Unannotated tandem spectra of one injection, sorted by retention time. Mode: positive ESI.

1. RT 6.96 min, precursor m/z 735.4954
[90.975: 181 | 145.870: 181 | 146.911: 212 | 184.058: 199 | 184.885: 203 | 218.858: 154 | 219.188: 221 | 238.825: 176 | 252.880: 154 | 254.160: 208 | 352.867: 167 | 368.355: 208 | 379.142: 172 | 396.816: 194 | 405.214: 221 | 422.115: 249 | 449.510: 190 | 469.084: 163 | 494.818: 249 | 517.280: 154 | 518.068: 199 | 520.658: 208 | 537.406: 181 | 561.797: 154 | 618.354: 199 | 670.956: 172 | 733.463: 181 | 735.485: 999]

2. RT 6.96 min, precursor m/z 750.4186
[162.099: 251 | 209.076: 331 | 212.213: 224 | 216.099: 203 | 216.963: 246 | 313.184: 208 | 320.849: 214 | 358.727: 251 | 363.174: 267 | 387.092: 240 | 473.275: 278 | 495.376: 214 | 522.222: 224 | 537.381: 246 | 539.376: 230 | 631.420: 342 | 644.041: 235 | 653.332: 251 | 654.392: 224 | 679.423: 230 | 693.340: 283 | 694.332: 251 | 695.331: 208 | 708.898: 208 | 709.382: 945 | 710.372: 497 | 711.381: 999 | 712.381: 363]

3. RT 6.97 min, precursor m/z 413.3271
[101.002: 829 | 146.169: 542 | 152.987: 778 | 182.866: 660 | 199.122: 677 | 213.145: 609 | 217.098: 643 | 227.916: 711 | 252.054: 999 | 267.183: 643 | 287.151: 372 | 292.083: 643 | 296.197: 508 | 297.857: 778 | 301.126: 491 | 314.206: 440 | 322.731: 796 | 332.196: 525 | 335.170: 593 | 344.242: 525 | 349.287: 576 | 352.231: 593 | 357.040: 525 | 368.966: 711 | 372.154: 423 | 382.851: 558 | 410.452: 406 | 411.311: 525]

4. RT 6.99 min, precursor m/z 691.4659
[129.982: 155 | 182.116: 120 | 315.220: 175 | 329.831: 120 | 357.236: 167 | 358.237: 120 | 359.893: 109 | 360.879: 159 | 363.227: 113 | 370.773: 132 | 385.187: 155 | 419.734: 198 | 433.199: 167 | 451.052: 105 | 457.662: 105 | 484.775: 132 | 537.380: 159 | 553.094: 105 | 553.385: 124 | 583.708: 132 | 619.404: 109 | 649.538: 144 | 655.298: 155 | 688.389: 159 | 688.480: 109 | 689.248: 128 | 689.420: 152 | 691.456: 999]

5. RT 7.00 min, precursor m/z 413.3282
[56.978: 241 | 97.971: 517 | 125.990: 293 | 134.094: 620 | 146.911: 431 | 180.083: 258 | 180.944: 723 | 187.816: 534 | 212.097: 500 | 216.975: 500 | 218.175: 241 | 257.183: 723 | 268.816: 792 | 281.313: 413 | 284.752: 758 | 312.265: 672 | 320.885: 448 | 348.758: 362 | 366.177: 999 | 396.424: 345 | 397.320: 654 | 410.891: 482]

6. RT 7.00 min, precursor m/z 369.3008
[107.086: 119 | 123.117: 134 | 130.943: 142 | 150.088: 195 | 172.010: 153 | 172.860: 157 | 172.922: 107 | 183.186: 111 | 242.078: 42 | 272.158: 176 | 284.134: 145 | 302.069: 149 | 339.154: 119 | 369.295: 999]

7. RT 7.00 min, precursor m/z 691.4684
[157.111: 264 | 177.053: 190 | 181.930: 201 | 184.890: 218 | 246.873: 224 | 252.162: 224 | 279.107: 230 | 293.817: 235 | 343.021: 212 | 346.021: 207 | 362.746: 258 | 413.239: 264 | 437.710: 212 | 445.266: 201 | 447.289: 224 | 471.834: 195 | 495.992: 235 | 537.401: 224 | 552.416: 184 | 553.225: 207 | 553.403: 178 | 582.377: 224 | 604.735: 362 | 627.196: 190 | 653.297: 190 | 654.320: 207 | 689.472: 224 | 691.461: 999]

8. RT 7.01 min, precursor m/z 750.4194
[147.118: 259 | 165.918: 227 | 178.205: 264 | 184.896: 243 | 219.105: 254 | 243.961: 238 | 313.177: 196 | 329.127: 275 | 375.710: 222 | 398.742: 270 | 403.673: 233 | 441.311: 201 | 443.232: 206 | 450.152: 211 | 487.184: 317 | 492.408: 238 | 538.396: 222 | 607.828: 206 | 617.305: 201 | 685.431: 222 | 693.342: 391 | 696.378: 270 | 696.709: 233 | 709.376: 999 | 710.382: 428 | 710.753: 243 | 711.368: 999 | 712.377: 238]

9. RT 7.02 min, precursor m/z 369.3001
[95.011: 211 | 142.069: 144 | 142.095: 283 | 167.921: 235 | 171.856: 169 | 177.929: 277 | 181.027: 193 | 181.075: 277 | 182.095: 169 | 188.986: 247 | 192.082: 361 | 224.104: 265 | 232.115: 307 | 233.120: 253 | 243.179: 271 | 265.148: 205 | 281.146: 175 | 282.151: 259 | 286.151: 247 | 289.247: 150 | 306.183: 187 | 318.366: 199 | 324.245: 217 | 325.846: 102 | 342.896: 193 | 356.296: 169 | 367.141: 193 | 369.299: 999]

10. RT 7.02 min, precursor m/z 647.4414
[118.088: 127 | 122.095: 100 | 132.989: 109 | 138.139: 160 | 149.097: 115 | 162.937: 100 | 175.133: 142 | 310.197: 124 | 324.192: 97 | 357.146: 100 | 385.140: 142 | 415.147: 139 | 416.860: 157 | 460.315: 169 | 471.052: 109 | 515.386: 100 | 522.418: 100 | 537.386: 103 | 539.428: 148 | 557.466: 154 | 561.392: 103 | 603.205: 142 | 603.400: 308 | 613.909: 142 | 628.538: 100 | 644.607: 112 | 645.452: 118 | 647.433: 999]

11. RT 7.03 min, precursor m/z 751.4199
[239.114: 149 | 252.127: 121 | 253.082: 123 | 315.029: 112 | 315.057: 163 | 318.945: 123 | 323.096: 126 | 347.797: 112 | 409.038: 126 | 438.197: 132 | 472.384: 126 | 481.302: 115 | 506.178: 109 | 519.247: 129 | 519.365: 154 | 537.377: 118 | 553.221: 149 | 571.244: 121 | 632.441: 157 | 654.555: 109 | 693.333: 300 | 694.358: 112 | 695.331: 219 | 709.383: 999 | 710.389: 508 | 711.376: 567 | 712.373: 194 | 749.446: 168]

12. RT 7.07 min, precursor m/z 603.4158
[103.096: 415 | 128.895: 455 | 128.945: 396 | 129.987: 336 | 134.104: 455 | 139.072: 455 | 183.090: 425 | 185.926: 366 | 216.170: 366 | 226.000: 396 | 266.758: 267 | 313.072: 396 | 318.090: 495 | 333.177: 415 | 358.694: 287 | 371.184: 425 | 375.310: 495 | 403.179: 307 | 405.192: 287 | 467.152: 356 | 477.773: 297 | 501.376: 346 | 507.465: 316 | 537.397: 999 | 538.378: 326 | 538.417: 316 | 539.387: 445 | 601.467: 485]

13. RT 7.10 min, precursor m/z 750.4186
[99.878: 196 | 128.950: 204 | 173.075: 200 | 197.069: 180 | 217.075: 172 | 219.086: 216 | 331.144: 160 | 358.295: 160 | 373.232: 188 | 407.825: 200 | 481.815: 268 | 525.221: 164 | 537.382: 340 | 537.412: 332 | 583.903: 172 | 655.337: 164 | 673.529: 196 | 687.314: 164 | 693.359: 464 | 694.340: 272 | 701.475: 164 | 709.384: 999 | 709.486: 232 | 710.377: 599 | 711.383: 512 | 711.438: 188 | 712.377: 659 | 747.457: 192]

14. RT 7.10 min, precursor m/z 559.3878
[103.033: 926 | 155.065: 618 | 175.052: 727 | 184.891: 672 | 191.190: 581 | 200.098: 527 | 224.844: 709 | 262.053: 908 | 269.202: 545 | 280.947: 835 | 295.229: 654 | 328.179: 618 | 333.185: 581 | 344.199: 763 | 348.151: 600 | 413.281: 527 | 423.238: 672 | 456.464: 672 | 469.957: 835 | 490.333: 672 | 510.825: 999 | 513.383: 727 | 518.265: 799 | 527.377: 690 | 539.522: 618 | 556.435: 636 | 557.336: 945 | 557.524: 781]

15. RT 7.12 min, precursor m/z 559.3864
[156.949: 85 | 184.883: 124 | 196.009: 91 | 220.139: 166 | 289.919: 151 | 310.304: 145 | 312.869: 94 | 315.851: 124 | 329.060: 97 | 330.853: 118 | 333.171: 142 | 341.131: 121 | 346.771: 94 | 356.223: 78 | 357.136: 94 | 358.778: 33 | 411.253: 78 | 416.009: 133 | 455.291: 112 | 473.529: 85 | 502.390: 109 | 513.361: 97 | 513.605: 94 | 556.365: 103 | 556.463: 91 | 557.360: 124 | 557.450: 97 | 559.384: 999]

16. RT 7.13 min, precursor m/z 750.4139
[145.103: 156 | 200.871: 182 | 211.120: 235 | 227.188: 179 | 240.959: 167 | 251.074: 156 | 269.104: 167 | 282.180: 186 | 305.224: 163 | 317.111: 160 | 331.143: 300 | 368.349: 160 | 380.745: 163 | 388.214: 160 | 487.314: 198 | 489.188: 224 | 520.312: 171 | 537.407: 186 | 561.758: 209 | 693.354: 213 | 695.357: 209 | 696.361: 175 | 707.440: 315 | 709.374: 972 | 709.458: 201 | 710.383: 972 | 711.378: 999 | 712.390: 281]

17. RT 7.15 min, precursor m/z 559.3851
[108.967: 526 | 111.040: 434 | 159.148: 486 | 184.883: 342 | 203.091: 447 | 220.928: 657 | 233.187: 486 | 239.081: 355 | 242.184: 381 | 260.103: 342 | 284.820: 460 | 287.827: 565 | 289.146: 223 | 295.879: 605 | 317.199: 552 | 346.922: 302 | 371.165: 486 | 385.176: 565 | 385.250: 302 | 388.237: 408 | 393.226: 618 | 393.814: 289 | 406.150: 500 | 446.272: 500 | 457.237: 539 | 474.403: 394 | 532.310: 460 | 559.379: 999]

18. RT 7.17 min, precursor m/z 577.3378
[107.865: 238 | 121.064: 377 | 129.985: 269 | 157.973: 269 | 168.935: 407 | 224.955: 230 | 237.140: 315 | 240.958: 999 | 241.151: 361 | 242.958: 230 | 350.949: 446 | 357.189: 315 | 381.300: 307 | 387.826: 323 | 396.232: 330 | 403.144: 323 | 403.779: 292 | 409.146: 446 | 411.140: 277 | 427.783: 300 | 435.254: 184 | 450.243: 277 | 481.370: 192 | 490.209: 292 | 574.389: 346 | 575.342: 269 | 575.399: 300 | 577.338: 284]

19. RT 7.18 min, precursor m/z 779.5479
[117.098: 277 | 191.149: 310 | 215.834: 212 | 262.262: 233 | 324.100: 163 | 343.133: 185 | 363.897: 174 | 385.884: 239 | 388.155: 157 | 399.233: 179 | 400.198: 179 | 417.931: 179 | 438.262: 179 | 497.778: 299 | 504.676: 190 | 505.745: 244 | 537.397: 348 | 537.408: 223 | 538.408: 157 | 541.364: 168 | 599.359: 223 | 693.490: 179 | 700.310: 174 | 729.606: 190 | 734.512: 195 | 775.483: 168 | 777.890: 212 | 779.549: 999]

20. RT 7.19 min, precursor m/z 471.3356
[107.076: 138 | 145.098: 149 | 150.062: 122 | 159.096: 108 | 185.108: 122 | 194.979: 111 | 201.876: 133 | 202.932: 100 | 212.142: 95 | 222.873: 119 | 282.183: 122 | 301.134: 73 | 308.952: 135 | 326.113: 92 | 346.159: 119 | 366.853: 127 | 369.925: 84 | 383.125: 122 | 384.201: 84 | 413.787: 84 | 422.256: 79 | 425.169: 100 | 428.158: 138 | 448.884: 89 | 467.312: 87 | 469.267: 92 | 469.298: 100 | 471.329: 999]

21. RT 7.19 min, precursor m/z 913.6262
[74.882: 102 | 94.048: 110 | 134.993: 99 | 146.960: 99 | 156.131: 165 | 170.002: 104 | 272.895: 104 | 285.809: 102 | 300.154: 132 | 350.998: 132 | 397.822: 104 | 399.207: 999 | 400.219: 277 | 400.471: 99 | 401.206: 156 | 401.266: 93 | 402.197: 112 | 420.756: 115 | 516.785: 102 | 537.239: 93 | 537.395: 247 | 537.428: 145 | 540.415: 137 | 546.354: 129 | 636.332: 123 | 637.288: 107 | 661.430: 99 | 670.635: 129]

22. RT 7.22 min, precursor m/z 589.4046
[129.989: 358 | 192.118: 394 | 209.108: 394 | 219.997: 385 | 220.910: 440 | 229.111: 367 | 231.099: 422 | 233.072: 449 | 240.267: 358 | 247.177: 495 | 250.101: 651 | 250.184: 467 | 251.098: 477 | 287.081: 568 | 289.131: 715 | 290.138: 513 | 300.809: 330 | 309.084: 348 | 324.777: 348 | 346.774: 412 | 421.221: 495 | 422.202: 358 | 507.855: 339 | 530.181: 367 | 535.304: 339 | 545.371: 339 | 562.478: 431 | 589.408: 999]

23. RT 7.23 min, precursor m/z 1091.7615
[168.942: 89 | 173.990: 77 | 207.841: 74 | 210.923: 93 | 228.010: 79 | 240.955: 361 | 241.961: 74 | 242.956: 219 | 277.202: 102 | 303.951: 77 | 367.787: 77 | 408.833: 89 | 409.144: 151 | 410.144: 227 | 411.145: 117 | 442.896: 76 | 469.275: 93 | 493.417: 98 | 537.258: 91 | 537.405: 206 | 538.800: 96 | 553.391: 100 | 577.334: 999 | 578.337: 332 | 579.331: 481 | 580.347: 76 | 580.396: 98 | 581.333: 77]

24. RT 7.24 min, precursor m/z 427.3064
[109.100: 234 | 119.079: 201 | 173.067: 212 | 182.095: 279 | 195.062: 206 | 216.205: 206 | 223.018: 78 | 235.002: 229 | 239.885: 145 | 249.090: 268 | 253.000: 190 | 261.019: 212 | 273.164: 179 | 288.172: 229 | 302.150: 218 | 311.286: 229 | 313.206: 123 | 381.291: 179 | 382.299: 223 | 400.171: 173 | 405.256: 128 | 416.833: 73 | 427.300: 999]

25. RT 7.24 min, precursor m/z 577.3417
[95.958: 210 | 118.910: 253 | 143.065: 304 | 175.922: 319 | 186.948: 253 | 187.948: 304 | 188.103: 275 | 188.945: 369 | 222.949: 224 | 224.939: 246 | 226.953: 275 | 240.960: 999 | 242.954: 420 | 255.209: 290 | 303.161: 268 | 347.167: 268 | 410.142: 304 | 411.119: 232 | 411.155: 224 | 501.354: 297 | 508.232: 297 | 529.329: 304 | 567.308: 282 | 574.380: 290 | 574.604: 246 | 575.337: 297 | 575.370: 348 | 577.349: 485]

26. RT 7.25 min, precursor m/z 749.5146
[189.164: 79 | 266.881: 91 | 305.226: 83 | 337.273: 79 | 346.803: 77 | 350.125: 73 | 364.204: 71 | 371.242: 98 | 387.210: 73 | 465.171: 71 | 537.399: 193 | 538.398: 102 | 539.373: 79 | 560.997: 100 | 605.922: 100 | 631.411: 81 | 634.752: 98 | 679.346: 112 | 682.390: 85 | 693.344: 174 | 694.357: 137 | 695.344: 249 | 707.231: 73 | 708.407: 79 | 709.379: 999 | 710.378: 281 | 711.383: 476 | 712.369: 220]

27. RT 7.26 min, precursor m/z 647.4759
[130.073: 433 | 151.080: 566 | 171.109: 500 | 202.017: 300 | 291.030: 388 | 291.115: 333 | 292.118: 477 | 295.109: 333 | 345.940: 344 | 347.178: 311 | 348.276: 511 | 356.180: 489 | 371.153: 377 | 403.247: 611 | 441.303: 489 | 441.809: 333 | 466.459: 433 | 485.443: 466 | 515.003: 344 | 519.307: 400 | 537.394: 999 | 538.440: 555 | 561.400: 888 | 562.346: 433 | 602.419: 522 | 605.016: 300 | 627.422: 333 | 645.478: 322]

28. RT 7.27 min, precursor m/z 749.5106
[235.142: 74 | 236.163: 95 | 265.174: 86 | 299.030: 89 | 333.010: 74 | 335.073: 76 | 351.086: 72 | 386.200: 80 | 407.193: 72 | 469.982: 112 | 487.178: 95 | 521.223: 78 | 537.395: 133 | 538.358: 80 | 538.417: 72 | 580.674: 105 | 640.290: 78 | 653.290: 112 | 655.386: 76 | 693.339: 105 | 694.347: 122 | 694.398: 95 | 695.329: 137 | 695.379: 137 | 709.378: 999 | 710.379: 434 | 711.373: 202 | 712.378: 76]

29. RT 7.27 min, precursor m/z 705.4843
[142.154: 165 | 158.897: 140 | 184.895: 143 | 192.058: 152 | 199.030: 97 | 255.909: 107 | 265.891: 94 | 271.210: 126 | 304.917: 107 | 385.352: 152 | 394.355: 88 | 427.230: 91 | 444.797: 136 | 446.802: 123 | 513.238: 130 | 537.408: 97 | 538.389: 143 | 542.349: 117 | 553.339: 107 | 608.389: 97 | 612.337: 91 | 620.511: 101 | 659.445: 175 | 660.471: 123 | 661.428: 130 | 685.852: 162 | 703.282: 97 | 705.476: 999]

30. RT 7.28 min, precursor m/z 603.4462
[113.054: 176 | 157.014: 176 | 162.934: 122 | 180.942: 106 | 208.987: 106 | 216.975: 109 | 233.135: 112 | 234.965: 112 | 236.126: 112 | 301.250: 106 | 329.109: 115 | 331.153: 128 | 404.170: 112 | 457.318: 135 | 463.266: 112 | 517.365: 131 | 537.313: 106 | 537.383: 333 | 538.401: 240 | 541.612: 112 | 543.504: 144 | 556.494: 141 | 563.696: 115 | 576.437: 131 | 579.801: 109 | 584.435: 144 | 601.486: 144 | 603.440: 999]

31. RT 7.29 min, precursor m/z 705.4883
[184.882: 180 | 219.203: 185 | 226.948: 407 | 228.139: 227 | 252.934: 204 | 262.162: 170 | 276.871: 166 | 277.222: 156 | 283.048: 208 | 325.243: 170 | 394.240: 218 | 396.369: 166 | 405.396: 161 | 447.867: 251 | 461.332: 156 | 492.162: 170 | 537.359: 151 | 537.397: 189 | 538.400: 355 | 587.963: 156 | 604.878: 241 | 607.397: 166 | 617.430: 213 | 619.381: 175 | 672.985: 270 | 677.977: 156 | 702.934: 208 | 705.480: 999]

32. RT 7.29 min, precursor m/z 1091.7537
[143.010: 76 | 174.050: 71 | 184.882: 67 | 240.958: 275 | 241.964: 115 | 242.921: 99 | 242.958: 199 | 249.238: 76 | 342.911: 89 | 359.305: 83 | 367.180: 96 | 409.145: 389 | 410.131: 110 | 411.142: 281 | 412.139: 71 | 430.301: 69 | 445.217: 67 | 458.800: 74 | 488.007: 66 | 537.394: 81 | 575.279: 76 | 576.208: 83 | 576.418: 71 | 577.332: 999 | 578.338: 344 | 579.330: 546 | 580.335: 89 | 581.334: 110]

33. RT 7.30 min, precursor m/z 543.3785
[45.051: 484 | 124.116: 444 | 132.022: 404 | 133.059: 444 | 167.844: 454 | 178.942: 394 | 180.072: 525 | 180.943: 838 | 212.977: 404 | 220.967: 979 | 235.023: 454 | 238.957: 444 | 263.040: 424 | 275.062: 585 | 329.106: 434 | 330.092: 464 | 334.108: 434 | 358.245: 434 | 421.155: 484 | 437.117: 414 | 509.163: 424 | 524.408: 404 | 540.338: 394 | 540.830: 464 | 541.356: 434 | 541.389: 807 | 541.853: 474 | 543.378: 999]

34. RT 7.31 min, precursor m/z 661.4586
[110.971: 740 | 117.089: 629 | 136.932: 703 | 170.991: 943 | 175.139: 796 | 190.928: 814 | 218.973: 703 | 271.118: 648 | 282.888: 703 | 297.195: 703 | 331.200: 610 | 372.212: 721 | 381.408: 869 | 383.134: 777 | 384.136: 814 | 389.233: 648 | 403.130: 851 | 440.196: 833 | 496.260: 999 | 537.396: 666 | 543.350: 833 | 551.312: 759 | 553.357: 629 | 607.359: 666 | 607.417: 684 | 621.443: 648 | 658.094: 703 | 659.484: 851]

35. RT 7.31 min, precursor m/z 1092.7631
[117.089: 68 | 143.021: 73 | 145.011: 73 | 171.218: 73 | 222.932: 68 | 226.944: 68 | 240.955: 159 | 241.961: 138 | 242.952: 76 | 243.966: 66 | 262.326: 73 | 307.710: 85 | 361.054: 70 | 408.330: 73 | 409.144: 351 | 410.150: 111 | 411.140: 412 | 496.796: 61 | 537.367: 71 | 550.496: 60 | 573.430: 66 | 577.330: 999 | 577.414: 78 | 578.334: 426 | 579.330: 406 | 580.332: 171 | 581.331: 108 | 676.485: 75]

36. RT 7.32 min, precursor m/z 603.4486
[86.883: 197 | 143.015: 166 | 196.081: 162 | 214.035: 149 | 222.985: 153 | 252.886: 145 | 280.113: 171 | 292.155: 149 | 315.079: 145 | 361.292: 153 | 388.150: 166 | 406.177: 219 | 437.694: 228 | 480.526: 180 | 517.159: 180 | 517.354: 184 | 521.295: 175 | 523.292: 188 | 537.230: 162 | 537.393: 999 | 539.372: 153 | 539.419: 158 | 572.525: 162 | 574.403: 188 | 575.386: 197 | 600.656: 149 | 601.388: 180 | 603.449: 421]

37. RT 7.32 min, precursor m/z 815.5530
[157.968: 160 | 185.012: 176 | 207.178: 228 | 219.173: 248 | 244.805: 166 | 271.089: 207 | 297.301: 207 | 298.215: 150 | 299.116: 223 | 301.149: 191 | 341.012: 160 | 369.223: 181 | 385.172: 212 | 401.653: 254 | 480.774: 207 | 502.955: 212 | 505.332: 155 | 517.788: 197 | 537.390: 999 | 538.399: 735 | 538.499: 186 | 539.398: 155 | 540.359: 238 | 601.422: 233 | 679.465: 155 | 772.435: 171 | 784.101: 217 | 813.549: 207]

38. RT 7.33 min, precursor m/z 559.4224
[68.044: 486 | 157.102: 689 | 159.100: 864 | 187.152: 473 | 207.026: 689 | 216.117: 473 | 219.126: 527 | 223.095: 567 | 236.848: 419 | 239.043: 608 | 264.166: 500 | 301.204: 621 | 384.192: 500 | 391.277: 405 | 392.124: 419 | 412.879: 580 | 414.126: 513 | 414.239: 432 | 443.295: 419 | 473.352: 999 | 474.335: 392 | 515.435: 405 | 518.325: 540 | 527.178: 608 | 529.493: 716 | 533.292: 608 | 556.508: 608 | 557.397: 608]

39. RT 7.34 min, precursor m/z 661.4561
[114.915: 262 | 128.058: 257 | 150.127: 179 | 162.937: 340 | 162.975: 201 | 196.067: 195 | 210.122: 246 | 228.178: 218 | 241.088: 195 | 291.152: 240 | 329.102: 229 | 329.152: 167 | 332.366: 190 | 371.218: 173 | 383.143: 407 | 386.175: 167 | 427.316: 223 | 429.293: 218 | 439.206: 312 | 485.802: 195 | 494.071: 229 | 495.268: 396 | 537.409: 218 | 551.334: 184 | 619.414: 251 | 649.371: 201 | 659.411: 179 | 661.449: 999]

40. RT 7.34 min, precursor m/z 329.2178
[55.968: 220 | 101.006: 226 | 104.967: 237 | 116.930: 254 | 134.941: 655 | 136.935: 254 | 137.933: 339 | 144.925: 248 | 146.978: 226 | 153.995: 299 | 162.937: 339 | 164.932: 999 | 166.958: 248 | 180.941: 418 | 180.962: 254 | 182.940: 390 | 184.934: 265 | 185.123: 344 | 194.923: 248 | 196.111: 254 | 204.958: 293 | 208.974: 316 | 210.140: 231 | 218.975: 254 | 224.226: 237 | 226.129: 237 | 227.159: 248 | 248.004: 288]

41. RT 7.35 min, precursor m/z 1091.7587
[143.015: 128 | 161.027: 123 | 222.940: 123 | 240.950: 179 | 241.958: 261 | 242.953: 156 | 259.240: 112 | 302.201: 140 | 315.386: 146 | 329.209: 238 | 377.101: 107 | 386.117: 133 | 409.153: 332 | 410.151: 107 | 411.136: 189 | 473.314: 118 | 533.945: 166 | 537.394: 174 | 577.329: 999 | 577.464: 128 | 578.340: 383 | 578.436: 133 | 579.330: 756 | 579.393: 120 | 580.339: 186 | 580.673: 107 | 596.560: 128 | 616.362: 118]

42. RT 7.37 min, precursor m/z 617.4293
[124.909: 225 | 160.933: 230 | 168.941: 759 | 170.938: 225 | 176.797: 230 | 177.115: 225 | 177.945: 201 | 206.200: 235 | 234.002: 196 | 240.915: 303 | 240.955: 999 | 241.968: 289 | 242.952: 387 | 275.036: 225 | 281.216: 206 | 329.109: 201 | 352.725: 215 | 409.140: 710 | 410.151: 196 | 411.141: 357 | 412.153: 235 | 571.383: 206 | 577.330: 861 | 578.319: 353 | 578.357: 348 | 579.345: 411 | 580.337: 279 | 615.760: 210]

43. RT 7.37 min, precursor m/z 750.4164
[117.089: 105 | 147.111: 110 | 162.130: 105 | 265.190: 91 | 295.191: 116 | 299.023: 112 | 335.043: 91 | 351.090: 116 | 385.226: 114 | 450.423: 91 | 467.315: 103 | 537.412: 132 | 542.404: 96 | 579.346: 98 | 591.888: 119 | 611.899: 112 | 680.436: 91 | 692.388: 96 | 693.203: 94 | 693.353: 290 | 694.355: 244 | 695.348: 157 | 696.357: 112 | 697.362: 91 | 709.382: 999 | 710.388: 401 | 711.379: 495 | 712.377: 157]

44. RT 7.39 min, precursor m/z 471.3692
[52.030: 121 | 123.167: 92 | 128.950: 89 | 149.127: 100 | 175.131: 121 | 219.168: 109 | 230.215: 124 | 245.110: 103 | 250.052: 118 | 250.109: 86 | 250.742: 95 | 256.075: 142 | 256.974: 115 | 273.829: 89 | 306.135: 133 | 332.172: 133 | 345.141: 112 | 361.058: 83 | 361.179: 77 | 361.293: 30 | 362.191: 115 | 363.210: 154 | 396.806: 124 | 413.362: 145 | 418.244: 127 | 424.352: 62 | 451.286: 98 | 471.364: 999]

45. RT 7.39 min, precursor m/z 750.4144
[204.967: 146 | 235.103: 188 | 235.124: 140 | 255.114: 162 | 269.101: 185 | 413.127: 140 | 419.234: 152 | 421.462: 136 | 452.111: 143 | 458.554: 156 | 471.144: 136 | 489.183: 143 | 537.391: 487 | 597.247: 165 | 649.130: 162 | 693.343: 246 | 695.357: 386 | 704.102: 162 | 708.703: 136 | 709.377: 999 | 710.392: 503 | 711.375: 448 | 712.275: 146 | 712.384: 198 | 713.360: 363 | 713.399: 140 | 741.774: 234 | 748.822: 178]

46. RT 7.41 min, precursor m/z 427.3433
[122.100: 115 | 128.067: 306 | 154.963: 237 | 154.995: 260 | 164.100: 231 | 183.112: 283 | 202.963: 173 | 210.082: 179 | 231.952: 40 | 232.194: 75 | 241.215: 219 | 312.210: 121 | 336.222: 266 | 408.303: 214 | 423.827: 162 | 425.743: 110 | 427.337: 999]

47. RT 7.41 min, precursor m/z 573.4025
[121.099: 225 | 125.005: 196 | 133.032: 254 | 133.103: 289 | 143.017: 271 | 143.871: 329 | 144.023: 254 | 147.100: 237 | 168.940: 248 | 214.980: 266 | 222.947: 214 | 235.915: 208 | 240.964: 583 | 265.113: 237 | 283.257: 191 | 288.287: 243 | 299.268: 179 | 376.148: 185 | 377.183: 231 | 381.303: 260 | 385.184: 237 | 430.264: 214 | 445.310: 219 | 459.202: 370 | 527.417: 185 | 538.278: 214 | 570.423: 243 | 573.403: 999]

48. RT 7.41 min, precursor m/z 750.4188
[147.121: 156 | 167.148: 167 | 251.073: 149 | 265.194: 164 | 302.257: 220 | 317.072: 146 | 328.367: 171 | 331.147: 146 | 338.909: 146 | 387.210: 263 | 401.203: 195 | 428.264: 156 | 459.121: 164 | 487.194: 160 | 487.753: 178 | 537.368: 156 | 553.428: 206 | 633.845: 149 | 637.398: 149 | 678.543: 146 | 693.355: 437 | 694.270: 178 | 694.372: 231 | 695.350: 238 | 709.379: 999 | 710.376: 860 | 711.384: 608 | 712.386: 288]

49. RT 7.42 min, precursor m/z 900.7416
[95.083: 533 | 95.100: 406 | 97.102: 714 | 109.097: 511 | 121.102: 436 | 123.112: 368 | 125.097: 383 | 133.095: 436 | 143.016: 586 | 143.108: 466 | 147.124: 368 | 149.135: 413 | 163.145: 999 | 173.129: 451 | 175.143: 601 | 180.173: 368 | 181.153: 608 | 193.154: 676 | 209.176: 383 | 211.172: 421 | 228.189: 601 | 287.055: 406 | 383.304: 526 | 387.253: 383 | 537.388: 466 | 538.393: 593 | 642.927: 413 | 897.622: 533]

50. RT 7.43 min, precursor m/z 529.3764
[67.915: 204 | 103.019: 132 | 105.000: 351 | 115.018: 161 | 133.026: 143 | 140.144: 168 | 143.016: 516 | 161.022: 154 | 174.126: 161 | 188.155: 132 | 200.870: 143 | 211.151: 197 | 229.204: 143 | 252.118: 147 | 266.709: 183 | 280.196: 118 | 306.162: 136 | 329.106: 140 | 337.266: 132 | 342.241: 122 | 353.062: 132 | 413.977: 147 | 417.373: 132 | 487.352: 129 | 502.781: 125 | 511.373: 193 | 527.403: 161 | 529.369: 999]

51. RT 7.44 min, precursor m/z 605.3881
[88.069: 175 | 94.063: 232 | 104.050: 283 | 115.018: 180 | 146.087: 170 | 162.934: 170 | 206.129: 190 | 219.106: 273 | 236.111: 263 | 242.962: 185 | 262.120: 170 | 361.694: 196 | 363.862: 196 | 369.204: 139 | 403.275: 170 | 418.301: 227 | 434.763: 232 | 436.130: 190 | 513.391: 160 | 519.180: 155 | 521.409: 139 | 537.391: 999 | 538.400: 711 | 539.381: 258 | 559.405: 170 | 561.228: 155 | 591.608: 170 | 603.499: 139]

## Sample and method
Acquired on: maXis
Sample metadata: run type: standard; extract: methanol; dose: 10 µM
Dataset: NIH Pharmacologically Active Library
